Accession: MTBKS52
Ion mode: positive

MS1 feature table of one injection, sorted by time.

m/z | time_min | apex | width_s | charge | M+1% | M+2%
598.645 | 15.97 | 2.1e1 | 10 | - | - | -
709.727 | 15.97 | 1.6e1 | 5 | - | - | -
527.553 | 15.97 | 1.6e1 | 4 | - | - | -
149.020 | 15.97 | 1.0e1 | 5 | - | - | -
617.592 | 15.98 | 4.2e1 | 5 | - | - | -
146.984 | 15.98 | 3.3e1 | 5 | - | - | -
716.714 | 15.98 | 2.5e1 | 4 | - | - | -
570.470 | 15.98 | 1.9e1 | 9 | - | - | -
479.425 | 15.98 | 1.1e1 | 5 | - | - | -
631.600 | 15.99 | 3.7e1 | 7 | - | - | -
537.528 | 15.99 | 3.4e1 | 3 | - | - | -
484.487 | 15.99 | 2.3e1 | 3 | - | - | -
519.463 | 15.99 | 2.0e1 | 7 | - | - | -
456.460 | 15.99 | 1.0e1 | 5 | - | - | -
607.591 | 16.00 | 5.7e1 | 4 | - | - | -
682.647 | 16.00 | 3.3e1 | 6 | - | - | -
642.601 | 16.00 | 3.1e1 | 3 | - | - | -
601.551 | 16.00 | 3.0e1 | 15 | - | - | -
746.743 | 16.00 | 1.5e1 | 6 | - | - | -
716.214 | 16.00 | 1.2e1 | 5 | - | - | -
650.673 | 16.01 | 5.5e1 | 6 | - | - | -
560.514 | 16.01 | 3.4e1 | 3 | - | - | -
496.484 | 16.01 | 3.3e1 | 7 | - | - | -
339.348 | 16.01 | 3.2e1 | 10 | - | - | -
535.505 | 16.01 | 3.0e1 | 8 | - | - | -
186.984 | 16.01 | 2.9e1 | 11 | - | - | -
587.537 | 16.01 | 2.5e1 | 6 | - | - | -
543.572 | 16.01 | 1.8e1 | 12 | - | - | -
690.682 | 16.02 | 4.2e1 | 6 | - | - | -
512.512 | 16.02 | 3.8e1 | 5 | - | - | -
141.987 | 16.02 | 3.8e1 | 10 | - | - | -
611.631 | 16.02 | 3.3e1 | 4 | - | - | -
484.493 | 16.02 | 2.2e1 | 9 | - | - | -
624.644 | 16.02 | 6.3e1 | 4 | - | - | -
591.567 | 16.02 | 4.1e1 | 3 | - | - | -
182.195 | 16.02 | 3.3e1 | 4 | - | - | -
142.991 | 16.02 | 2.5e1 | 16 | - | - | -
105.955 | 16.02 | 1.7e1 | 3 | - | - | -
424.368 | 16.02 | 1.4e1 | 5 | - | - | -
101.508 | 16.02 | 1.4e1 | 7 | - | - | -
562.535 | 16.03 | 6.4e1 | 20 | - | - | -
660.640 | 16.03 | 5.7e1 | 7 | - | - | -
662.655 | 16.03 | 5.1e1 | 3 | - | - | -
546.510 | 16.03 | 3.7e1 | 15 | - | - | -
145.955 | 16.03 | 2.3e1 | 7 | - | - | -
687.650 | 16.03 | 2.0e1 | 5 | - | - | -
470.488 | 16.03 | 1.9e1 | 4 | - | - | -
685.646 | 16.03 | 1.9e1 | 3 | - | - | -
440.374 | 16.03 | 1.9e1 | 4 | - | - | -
658.627 | 16.04 | 4.5e1 | 10 | - | - | -
652.674 | 16.04 | 4.3e1 | 5 | - | - | -
609.626 | 16.04 | 3.9e1 | 3 | - | - | -
704.711 | 16.04 | 2.8e1 | 6 | - | - | -
511.506 | 16.04 | 2.5e1 | 10 | - | - | -
284.922 | 16.04 | 1.8e1 | 3 | - | - | -
605.592 | 16.05 | 5.3e1 | 3 | - | - | -
635.622 | 16.05 | 4.7e1 | 9 | - | - | -
677.682 | 16.05 | 3.3e1 | 3 | - | - | -
558.505 | 16.05 | 2.6e1 | 3 | - | - | -
480.447 | 16.05 | 2.2e1 | 7 | - | - | -
528.555 | 16.05 | 2.2e1 | 7 | - | - | -
544.502 | 16.05 | 2.1e1 | 5 | - | - | -
504.463 | 16.05 | 1.7e1 | 5 | - | - | -
715.208 | 16.05 | 1.6e1 | 9 | - | - | -
355.269 | 16.05 | 1.0e1 | 5 | - | - | -
727.696 | 16.05 | 9.9e0 | 5 | - | - | -
579.570 | 16.06 | 5.6e1 | 11 | - | - | -
625.627 | 16.06 | 3.8e1 | 5 | - | - | -
584.625 | 16.06 | 2.8e1 | 4 | - | - | -
535.490 | 16.06 | 2.2e1 | 4 | - | - | -
485.386 | 16.06 | 2.0e1 | 5 | - | - | -
627.560 | 16.06 | 2.0e1 | 5 | - | - | -
245.889 | 16.06 | 2.0e1 | 4 | - | - | -
112.088 | 16.06 | 1.4e1 | 7 | - | - | -
574.535 | 16.07 | 5.8e1 | 11 | - | - | -
567.569 | 16.07 | 4.2e1 | 5 | - | - | -
526.548 | 16.07 | 4.1e1 | 7 | - | - | -
140.998 | 16.07 | 4.1e1 | 16 | - | - | -
672.647 | 16.08 | 3.4e1 | 5 | - | - | -
549.527 | 16.08 | 3.4e1 | 3 | - | - | -
525.521 | 16.08 | 3.1e1 | 14 | - | - | -
357.264 | 16.08 | 2.7e1 | 11 | - | - | -
555.569 | 16.08 | 2.6e1 | 5 | - | - | -
100.012 | 16.08 | 1.8e1 | 4 | - | - | -
170.101 | 16.08 | 1.4e1 | 5 | - | - | -
662.667 | 16.08 | 6.1e1 | 6 | 1 | 55 | -
540.555 | 16.08 | 5.9e1 | 16 | - | - | -
602.572 | 16.08 | 5.6e1 | 19 | - | - | -
406.336 | 16.08 | 5.6e1 | 11 | - | - | -
556.581 | 16.08 | 3.2e1 | 7 | - | - | -
684.640 | 16.08 | 3.1e1 | 8 | - | - | -
223.993 | 16.08 | 2.3e1 | 6 | - | - | -
545.504 | 16.08 | 2.1e1 | 6 | - | - | -
217.110 | 16.08 | 2.0e1 | 12 | - | - | -
499.522 | 16.08 | 1.3e1 | 5 | - | - | -
110.019 | 16.08 | 1.0e1 | 13 | - | - | -
637.638 | 16.09 | 5.2e1 | 4 | - | - | -
633.614 | 16.09 | 4.6e1 | 2 | - | - | -
591.573 | 16.09 | 4.5e1 | 2 | - | - | -
619.593 | 16.09 | 4.4e1 | 6 | - | - | -
512.520 | 16.09 | 3.6e1 | 4 | - | - | -
651.645 | 16.09 | 3.1e1 | 5 | - | - | -
401.298 | 16.09 | 2.6e1 | 10 | - | - | -
521.483 | 16.09 | 2.2e1 | 3 | - | - | -
102.092 | 16.09 | 2.2e1 | 2 | - | - | -
716.191 | 16.09 | 1.3e1 | 6 | - | - | -
638.660 | 16.10 | 5.8e1 | 5 | - | - | -
577.557 | 16.10 | 4.3e1 | 4 | - | - | -
520.489 | 16.10 | 3.8e1 | 10 | - | - | -
357.258 | 16.10 | 2.7e1 | 6 | - | - | -
506.475 | 16.10 | 2.7e1 | 14 | - | - | -
559.513 | 16.10 | 2.1e1 | 4 | - | - | -
529.451 | 16.10 | 1.6e1 | 5 | - | - | -
114.015 | 16.10 | 1.2e1 | 8 | - | - | -
101.009 | 16.10 | 1.2e1 | 9 | - | - | -
596.617 | 16.11 | 6.1e1 | 10 | 1 | 57 | -
567.577 | 16.11 | 4.9e1 | 3 | - | - | -
539.539 | 16.11 | 4.5e1 | 13 | - | - | -
680.676 | 16.11 | 4.2e1 | 4 | - | - | -
569.583 | 16.11 | 3.8e1 | 11 | - | - | -
182.190 | 16.11 | 3.3e1 | 4 | - | - | -
490.434 | 16.11 | 1.9e1 | 4 | - | - | -
536.520 | 16.12 | 6.3e1 | 28 | - | - | -
616.590 | 16.12 | 5.9e1 | 15 | - | - | -
510.503 | 16.12 | 5.1e1 | 10 | - | - | -
587.540 | 16.12 | 2.8e1 | 6 | - | - | -
698.658 | 16.12 | 2.6e1 | 5 | - | - | -
673.627 | 16.12 | 2.5e1 | 4 | - | - | -
497.484 | 16.12 | 1.8e1 | 4 | - | - | -
501.391 | 16.12 | 1.5e1 | 4 | - | - | -
674.663 | 16.13 | 4.6e1 | 13 | - | - | -
184.989 | 16.13 | 4.5e1 | 16 | - | - | -
524.518 | 16.13 | 6.0e1 | 11 | - | - | -
508.487 | 16.13 | 4.2e1 | 3 | - | - | -
671.639 | 16.13 | 2.2e1 | 10 | - | - | -
145.957 | 16.13 | 2.2e1 | 7 | - | - | -
102.128 | 16.13 | 2.1e1 | 5 | - | - | -
756.752 | 16.13 | 1.6e1 | 5 | - | - | -
772.752 | 16.13 | 1.2e1 | 5 | - | - | -
624.637 | 16.14 | 6.2e1 | 8 | - | - | -
570.591 | 16.14 | 3.7e1 | 9 | - | - | -
572.524 | 16.14 | 3.1e1 | 7 | - | - | -
532.494 | 16.14 | 2.7e1 | 5 | - | - | -
512.530 | 16.15 | 3.8e1 | 8 | - | - | -
493.453 | 16.15 | 1.7e1 | 4 | - | - | -
751.497 | 16.15 | 1.4e1 | 4 | - | - | -
499.505 | 16.15 | 1.4e1 | 4 | - | - | -
149.031 | 16.15 | 1.3e1 | 4 | - | - | -
282.231 | 16.15 | 1.3e1 | 4 | - | - | -
644.610 | 16.16 | 5.4e1 | 11 | - | - | -
526.534 | 16.16 | 5.2e1 | 7 | - | - | -
617.576 | 16.16 | 4.6e1 | 11 | - | - | -
565.562 | 16.16 | 3.8e1 | 6 | - | - | -
452.406 | 16.16 | 1.4e1 | 9 | - | - | -
491.436 | 16.16 | 1.3e1 | 6 | - | - | -
615.565 | 16.17 | 3.9e1 | 11 | - | - | -
560.526 | 16.17 | 3.7e1 | 5 | - | - | -
521.497 | 16.17 | 3.4e1 | 5 | - | - | -
182.194 | 16.17 | 3.3e1 | 3 | - | - | -
141.983 | 16.17 | 3.0e1 | 10 | - | - | -
401.290 | 16.17 | 2.7e1 | 7 | - | - | -
514.539 | 16.17 | 2.1e1 | 5 | - | - | -
457.349 | 16.17 | 1.4e1 | 3 | - | - | -
928.280 | 16.17 | 1.3e1 | 7 | - | - | -
619.605 | 16.18 | 4.9e1 | 8 | - | - | -
686.666 | 16.18 | 3.5e1 | 4 | - | - | -
165.998 | 16.18 | 9.1e0 | 6 | - | - | -
609.615 | 16.19 | 5.1e1 | 8 | - | - | -
637.653 | 16.19 | 4.2e1 | 15 | - | - | -
680.705 | 16.19 | 3.6e1 | 8 | - | - | -
700.668 | 16.19 | 3.4e1 | 7 | - | - | -
708.489 | 16.19 | 1.8e1 | 4 | - | - | -
170.103 | 16.19 | 1.6e1 | 6 | - | - | -
105.955 | 16.19 | 1.4e1 | 6 | - | - | -
621.613 | 16.19 | 5.5e1 | 7 | - | - | -
536.531 | 16.19 | 5.4e1 | 4 | - | - | -
662.656 | 16.19 | 4.9e1 | 4 | - | - | -
496.485 | 16.19 | 3.4e1 | 4 | - | - | -
643.590 | 16.19 | 3.2e1 | 7 | - | - | -
223.996 | 16.19 | 2.5e1 | 5 | - | - | -
429.317 | 16.19 | 2.0e1 | 5 | - | - | -
602.567 | 16.20 | 5.5e1 | 4 | - | - | -
591.573 | 16.20 | 4.4e1 | 7 | - | - | -
243.890 | 16.20 | 4.2e1 | 20 | - | - | -
603.572 | 16.20 | 4.1e1 | 5 | - | - | -
663.659 | 16.20 | 3.5e1 | 7 | - | - | -
532.484 | 16.20 | 3.0e1 | 4 | - | - | -
667.654 | 16.20 | 2.7e1 | 5 | - | - | -
310.323 | 16.20 | 2.0e1 | 3 | - | - | -
519.483 | 16.20 | 1.9e1 | 7 | - | - | -
613.540 | 16.20 | 1.7e1 | 5 | - | - | -
690.688 | 16.21 | 4.8e1 | 7 | - | - | -
537.520 | 16.21 | 3.4e1 | 5 | - | - | -
688.677 | 16.21 | 3.3e1 | 6 | - | - | -
641.590 | 16.21 | 3.2e1 | 6 | - | - | -
523.503 | 16.21 | 3.1e1 | 4 | - | - | -
732.732 | 16.21 | 2.4e1 | 7 | - | - | -
527.542 | 16.21 | 1.9e1 | 6 | - | - | -
453.791 | 16.21 | 1.3e1 | 4 | - | - | -
745.617 | 16.21 | 1.0e1 | 5 | - | - | -
658.625 | 16.22 | 5.4e1 | 6 | - | - | -
660.652 | 16.22 | 5.4e1 | 14 | - | - | -
678.696 | 16.22 | 5.2e1 | 8 | - | - | -
602.575 | 16.22 | 5.1e1 | 13 | - | - | -
674.658 | 16.22 | 4.5e1 | 5 | - | - | -
642.609 | 16.22 | 3.6e1 | 5 | - | - | -
589.551 | 16.22 | 3.4e1 | 6 | - | - | -
511.495 | 16.22 | 1.9e1 | 7 | - | - | -
466.442 | 16.22 | 1.3e1 | 4 | - | - | -
546.493 | 16.23 | 3.5e1 | 6 | - | - | -
670.623 | 16.23 | 2.9e1 | 2 | - | - | -
655.600 | 16.23 | 2.8e1 | 11 | - | - | -
518.476 | 16.23 | 2.1e1 | 7 | - | - | -
754.723 | 16.23 | 1.9e1 | 4 | - | - | -
495.472 | 16.23 | 1.2e1 | 6 | - | - | -
149.024 | 16.23 | 1.1e1 | 9 | - | - | -
565.551 | 16.24 | 4.9e1 | 10 | - | - | -
581.586 | 16.24 | 4.9e1 | 11 | - | - | -
563.536 | 16.24 | 4.3e1 | 28 | - | - | -
574.547 | 16.24 | 4.1e1 | 3 | - | - | -
401.303 | 16.24 | 2.7e1 | 6 | - | - | -
113.015 | 16.24 | 1.7e1 | 6 | - | - | -
760.768 | 16.24 | 1.6e1 | 5 | - | - | -
648.642 | 16.24 | 5.7e1 | 4 | - | - | -
593.581 | 16.24 | 5.2e1 | 5 | - | - | -
649.659 | 16.24 | 4.2e1 | 5 | - | - | -
635.643 | 16.24 | 4.2e1 | 6 | - | - | -
626.671 | 16.24 | 2.6e1 | 5 | - | - | -
579.572 | 16.25 | 6.2e1 | 7 | - | - | -
692.686 | 16.25 | 4.9e1 | 5 | - | - | -
526.545 | 16.25 | 4.3e1 | 5 | - | - | -
553.548 | 16.25 | 4.2e1 | 8 | - | - | -
659.613 | 16.25 | 3.4e1 | 7 | - | - | -
555.582 | 16.25 | 2.7e1 | 6 | - | - | -
685.645 | 16.25 | 2.4e1 | 4 | - | - | -
391.299 | 16.25 | 1.8e1 | 3 | - | - | -
775.585 | 16.25 | 1.3e1 | 3 | - | - | -
406.333 | 16.26 | 4.2e1 | 6 | - | - | -
628.582 | 16.26 | 4.1e1 | 5 | - | - | -
677.682 | 16.26 | 2.8e1 | 5 | - | - | -
545.476 | 16.26 | 2.3e1 | 6 | - | - | -
513.530 | 16.26 | 2.0e1 | 6 | - | - | -
671.633 | 16.26 | 1.9e1 | 4 | - | - | -
223.994 | 16.26 | 1.9e1 | 3 | - | - | -
136.023 | 16.26 | 1.7e1 | 11 | - | - | -
691.510 | 16.26 | 1.4e1 | 5 | - | - | -
646.623 | 16.27 | 6.4e1 | 3 | - | - | -
661.632 | 16.27 | 4.1e1 | 3 | - | - | -
629.588 | 16.27 | 3.3e1 | 11 | - | - | -
313.240 | 16.27 | 2.8e1 | 9 | - | - | -
532.487 | 16.27 | 2.7e1 | 4 | - | - | -
380.336 | 16.27 | 2.0e1 | 8 | - | - | -
634.180 | 16.27 | 2.0e1 | 3 | - | - | -
473.359 | 16.27 | 2.0e1 | 3 | - | - | -
171.150 | 16.27 | 1.2e1 | 5 | - | - | -
284.914 | 16.27 | 1.0e1 | 6 | - | - | -
624.640 | 16.28 | 6.2e1 | 6 | - | - | -
618.609 | 16.28 | 6.2e1 | 6 | - | - | -
524.520 | 16.28 | 5.0e1 | 10 | - | - | -
600.546 | 16.28 | 4.2e1 | 8 | - | - | -
702.690 | 16.28 | 3.5e1 | 12 | - | - | -
588.558 | 16.29 | 5.4e1 | 10 | - | - | -
577.553 | 16.29 | 4.9e1 | 7 | - | - | -
581.580 | 16.29 | 4.7e1 | 10 | - | - | -
522.511 | 16.29 | 4.5e1 | 8 | - | - | -
688.690 | 16.29 | 3.9e1 | 5 | - | - | -
614.577 | 16.29 | 3.6e1 | 2 | - | - | -
700.679 | 16.29 | 3.5e1 | 3 | - | - | -
243.886 | 16.29 | 3.0e1 | 6 | - | - | -
547.501 | 16.29 | 2.7e1 | 8 | - | - | -
112.518 | 16.29 | 1.6e1 | 8 | - | - | -
534.511 | 16.30 | 3.8e1 | 3 | - | - | -
667.677 | 16.30 | 3.1e1 | 3 | - | - | -
721.691 | 16.30 | 2.9e1 | 4 | - | - | -
573.526 | 16.30 | 2.4e1 | 9 | - | - | -
559.518 | 16.30 | 2.3e1 | 3 | - | - | -
607.595 | 16.30 | 5.6e1 | 11 | - | - | -
603.571 | 16.30 | 4.1e1 | 3 | - | - | -
640.687 | 16.30 | 2.4e1 | 4 | - | - | -
535.502 | 16.31 | 2.8e1 | 4 | - | - | -
506.482 | 16.31 | 2.3e1 | 3 | - | - | -
699.632 | 16.31 | 2.1e1 | 5 | - | - | -
927.258 | 16.31 | 2.0e1 | 3 | - | - | -
250.181 | 16.31 | 1.6e1 | 6 | - | - | -
170.100 | 16.31 | 1.5e1 | 5 | - | - | -
639.175 | 16.31 | 1.1e1 | 6 | - | - | -
675.533 | 16.31 | 1.1e1 | 4 | - | - | -
526.536 | 16.32 | 4.4e1 | 5 | - | - | -
563.539 | 16.32 | 3.9e1 | 4 | - | - | -
139.993 | 16.32 | 3.8e1 | 4 | - | - | -
496.487 | 16.32 | 3.4e1 | 5 | - | - | -
531.449 | 16.32 | 2.7e1 | 3 | - | - | -
186.987 | 16.32 | 1.8e1 | 13 | - | - | -
503.438 | 16.32 | 1.3e1 | 5 | - | - | -
631.604 | 16.33 | 4.4e1 | 14 | - | - | -
642.602 | 16.33 | 3.8e1 | 3 | - | - | -
560.518 | 16.33 | 3.8e1 | 6 | - | - | -
539.546 | 16.33 | 3.3e1 | 7 | - | - | -
473.351 | 16.33 | 1.9e1 | 3 | - | - | -
142.993 | 16.33 | 9.8e0 | 5 | - | - | -
636.651 | 16.34 | 6.1e1 | 4 | - | - | -
584.621 | 16.34 | 3.0e1 | 4 | - | - | -
718.727 | 16.34 | 2.8e1 | 7 | - | - | -
399.326 | 16.34 | 2.4e1 | 4 | - | - | -
492.464 | 16.34 | 2.2e1 | 4 | - | - | -
391.295 | 16.34 | 2.0e1 | 5 | - | - | -
112.521 | 16.34 | 1.5e1 | 7 | - | - | -
394.356 | 16.34 | 1.2e1 | 6 | - | - | -
515.413 | 16.34 | 1.1e1 | 6 | - | - | -
617.585 | 16.35 | 4.3e1 | 5 | - | - | -
659.633 | 16.35 | 4.1e1 | 14 | - | - | -
647.637 | 16.35 | 3.7e1 | 6 | - | - | -
601.539 | 16.35 | 3.7e1 | 4 | - | - | -
494.468 | 16.35 | 3.4e1 | 15 | - | - | -
742.719 | 16.35 | 1.7e1 | 4 | - | - | -
102.072 | 16.35 | 1.6e1 | 4 | - | - | -
514.535 | 16.35 | 1.6e1 | 5 | - | - | -
621.619 | 16.35 | 6.2e1 | 16 | - | - | -
630.606 | 16.35 | 6.0e1 | 16 | - | - | -
540.550 | 16.35 | 5.7e1 | 7 | - | - | -
567.576 | 16.35 | 4.5e1 | 7 | - | - | -
520.478 | 16.35 | 2.6e1 | 5 | - | - | -
424.372 | 16.35 | 2.4e1 | 6 | - | - | -
528.425 | 16.35 | 1.7e1 | 4 | - | - | -
384.354 | 16.35 | 1.6e1 | 4 | - | - | -
538.531 | 16.36 | 5.8e1 | 3 | - | - | -
676.682 | 16.36 | 5.0e1 | 7 | - | - | -
671.639 | 16.36 | 3.0e1 | 5 | - | - | -
485.380 | 16.36 | 2.0e1 | 7 | - | - | -
708.520 | 16.36 | 1.9e1 | 4 | - | - | -
674.664 | 16.37 | 4.2e1 | 4 | 1 | 63 | -
579.563 | 16.37 | 4.1e1 | 4 | - | - | -
561.517 | 16.37 | 3.7e1 | 8 | - | - | -
399.317 | 16.37 | 3.6e1 | 6 | - | - | -
615.556 | 16.37 | 3.6e1 | 5 | - | - | -
182.196 | 16.37 | 3.3e1 | 4 | - | - | -
558.514 | 16.37 | 3.0e1 | 3 | - | - | -
657.618 | 16.37 | 2.5e1 | 3 | - | - | -
881.628 | 16.37 | 1.4e1 | 4 | - | - | -
149.027 | 16.37 | 1.3e1 | 3 | - | - | -
602.559 | 16.38 | 6.1e1 | 7 | - | - | -
652.669 | 16.38 | 5.6e1 | 7 | - | - | -
645.611 | 16.38 | 4.6e1 | 13 | - | - | -
687.647 | 16.38 | 3.1e1 | 5 | - | - | -
692.716 | 16.38 | 3.1e1 | 6 | - | - | -
357.263 | 16.38 | 3.0e1 | 4 | - | - | -
570.587 | 16.38 | 3.0e1 | 5 | - | - | -
484.386 | 16.38 | 2.0e1 | 5 | - | - | -
470.472 | 16.38 | 1.8e1 | 5 | - | - | -
141.960 | 16.38 | 1.4e1 | 4 | - | - | -
660.645 | 16.39 | 6.4e1 | 17 | - | - | -
520.493 | 16.39 | 3.4e1 | 25 | - | - | -
560.527 | 16.39 | 3.4e1 | 5 | - | - | -
556.598 | 16.39 | 3.0e1 | 6 | - | - | -
541.543 | 16.39 | 2.0e1 | 5 | - | - | -
562.536 | 16.40 | 6.0e1 | 13 | - | - | -
565.555 | 16.40 | 4.0e1 | 7 | - | - | -
614.562 | 16.40 | 4.0e1 | 5 | - | - | -
217.109 | 16.40 | 2.1e1 | 3 | - | - | -
685.644 | 16.40 | 2.0e1 | 4 | - | - | -
738.676 | 16.40 | 1.6e1 | 4 | - | - | -
662.664 | 16.40 | 5.7e1 | 13 | - | - | -
658.623 | 16.40 | 5.5e1 | 7 | - | - | -
670.638 | 16.40 | 3.5e1 | 4 | - | - | -
511.497 | 16.40 | 2.5e1 | 6 | - | - | -
521.492 | 16.40 | 2.2e1 | 4 | - | - | -
627.675 | 16.40 | 1.2e1 | 5 | - | - | -
499.496 | 16.40 | 1.0e1 | 5 | - | - | -
631.585 | 16.41 | 6.1e1 | 4 | - | - | -
638.659 | 16.41 | 5.9e1 | 14 | - | - | -
672.649 | 16.41 | 4.5e1 | 8 | - | - | -
522.505 | 16.41 | 4.3e1 | 8 | - | - | -
666.687 | 16.41 | 4.2e1 | 9 | - | - | -
512.527 | 16.41 | 3.6e1 | 10 | - | - | -
339.349 | 16.41 | 3.1e1 | 9 | - | - | -
463.405 | 16.41 | 9.1e0 | 5 | - | - | -
540.552 | 16.42 | 4.2e1 | 6 | - | - | -
706.707 | 16.42 | 3.5e1 | 5 | - | - | -
546.504 | 16.42 | 3.2e1 | 5 | - | - | -
678.685 | 16.43 | 4.8e1 | 10 | - | - | -
633.613 | 16.43 | 4.7e1 | 9 | - | - | -
182.193 | 16.43 | 4.5e1 | 4 | - | - | -
628.588 | 16.43 | 4.2e1 | 6 | - | - | -
549.512 | 16.43 | 4.0e1 | 4 | - | - | -
507.452 | 16.43 | 2.0e1 | 6 | - | - | -
832.660 | 16.43 | 1.7e1 | 4 | - | - | -
141.984 | 16.43 | 1.7e1 | 2 | - | - | -
245.882 | 16.43 | 1.4e1 | 5 | - | - | -
533.362 | 16.43 | 1.3e1 | 5 | - | - | -
563.539 | 16.44 | 3.9e1 | 5 | - | - | -
184.990 | 16.44 | 3.4e1 | 11 | - | - | -
508.496 | 16.44 | 3.0e1 | 5 | - | - | -
518.467 | 16.44 | 2.4e1 | 3 | - | - | -
667.693 | 16.44 | 2.2e1 | 4 | - | - | -
140.999 | 16.44 | 2.1e1 | 9 | - | - | -
380.341 | 16.44 | 1.9e1 | 7 | - | - | -
927.255 | 16.44 | 1.8e1 | 6 | - | - | -
531.472 | 16.45 | 2.6e1 | 7 | - | - | -
528.563 | 16.45 | 1.8e1 | 3 | - | - | -
105.957 | 16.45 | 1.3e1 | 5 | - | - | -
